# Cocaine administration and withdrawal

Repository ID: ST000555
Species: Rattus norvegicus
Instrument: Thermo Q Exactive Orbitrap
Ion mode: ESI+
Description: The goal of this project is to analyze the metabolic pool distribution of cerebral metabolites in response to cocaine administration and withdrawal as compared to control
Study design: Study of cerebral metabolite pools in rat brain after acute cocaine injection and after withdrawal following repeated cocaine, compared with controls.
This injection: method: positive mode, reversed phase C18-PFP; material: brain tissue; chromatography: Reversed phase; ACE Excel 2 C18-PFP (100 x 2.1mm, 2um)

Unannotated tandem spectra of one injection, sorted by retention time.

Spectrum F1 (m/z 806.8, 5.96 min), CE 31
<peaks>
789.6=0.84
787.0=0.46
783.6=0.38
781.6=0.29
777.6=0.32
774.7=0.28
761.4=1.00
760.0=0.65
748.7=0.33
733.9=0.35
718.5=0.42
715.4=0.62
695.5=0.32
675.3=0.32
662.1=0.69
661.5=0.93
657.9=0.35
652.1=0.35
651.5=0.38
645.2=0.35
644.5=0.50
643.3=0.45
626.6=0.88
608.8=0.88
607.8=0.90
524.2=0.29
366.1=0.66
264.2=0.71
</peaks>

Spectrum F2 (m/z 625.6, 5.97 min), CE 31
<peaks>
589.2=0.03
587.3=0.02
428.3=0.39
427.4=1.00
426.5=0.69
372.0=0.10
371.0=0.19
370.1=0.05
315.9=0.03
314.9=0.06
</peaks>

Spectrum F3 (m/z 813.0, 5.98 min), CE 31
<peaks>
418.4=0.12
417.3=1.00
</peaks>

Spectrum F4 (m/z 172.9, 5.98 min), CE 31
<peaks>
141.0=1.00
</peaks>

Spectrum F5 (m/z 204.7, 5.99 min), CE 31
<peaks>
187.1=0.26
186.1=0.21
179.1=0.17
177.1=0.05
173.0=0.08
172.1=0.05
170.2=0.05
169.5=0.03
162.9=0.03
162.0=0.02
161.0=1.00
160.1=0.15
159.0=0.05
158.0=0.04
154.1=0.02
149.2=0.05
145.1=0.02
144.1=0.02
135.2=0.02
122.0=0.03
84.0=0.07
</peaks>

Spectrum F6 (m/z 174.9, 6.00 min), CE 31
<peaks>
143.0=1.00
</peaks>

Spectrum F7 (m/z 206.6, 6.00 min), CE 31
<peaks>
196.9=0.05
195.1=0.07
192.3=0.11
191.3=0.11
190.2=0.08
189.2=0.30
188.2=0.23
179.2=0.51
178.2=0.14
177.1=0.27
176.4=0.06
175.0=0.39
174.0=1.00
165.2=0.06
164.3=0.05
163.0=0.37
162.0=0.20
161.2=0.17
160.5=0.08
151.2=0.11
150.2=0.08
149.0=0.09
147.1=0.08
145.2=0.05
137.1=0.06
133.2=0.05
97.1=0.04
85.1=0.08
</peaks>

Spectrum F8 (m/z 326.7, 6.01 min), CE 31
<peaks>
312.6=0.08
294.8=1.00
281.0=0.08
</peaks>

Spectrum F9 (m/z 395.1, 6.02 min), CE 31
<peaks>
364.8=0.05
363.1=0.02
264.9=0.33
263.9=0.07
153.1=1.00
152.2=0.08
</peaks>

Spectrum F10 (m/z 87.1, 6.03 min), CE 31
<peaks>
69.1=0.60
57.1=0.10
55.1=1.00
</peaks>

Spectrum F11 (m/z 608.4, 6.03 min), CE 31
<peaks>
591.2=1.00
590.2=0.25
589.0=0.03
576.5=0.02
575.3=0.03
559.4=0.09
</peaks>

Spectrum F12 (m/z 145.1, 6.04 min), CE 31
<peaks>
127.1=0.48
103.1=0.05
101.0=0.11
99.1=0.02
86.2=0.07
85.1=1.00
</peaks>
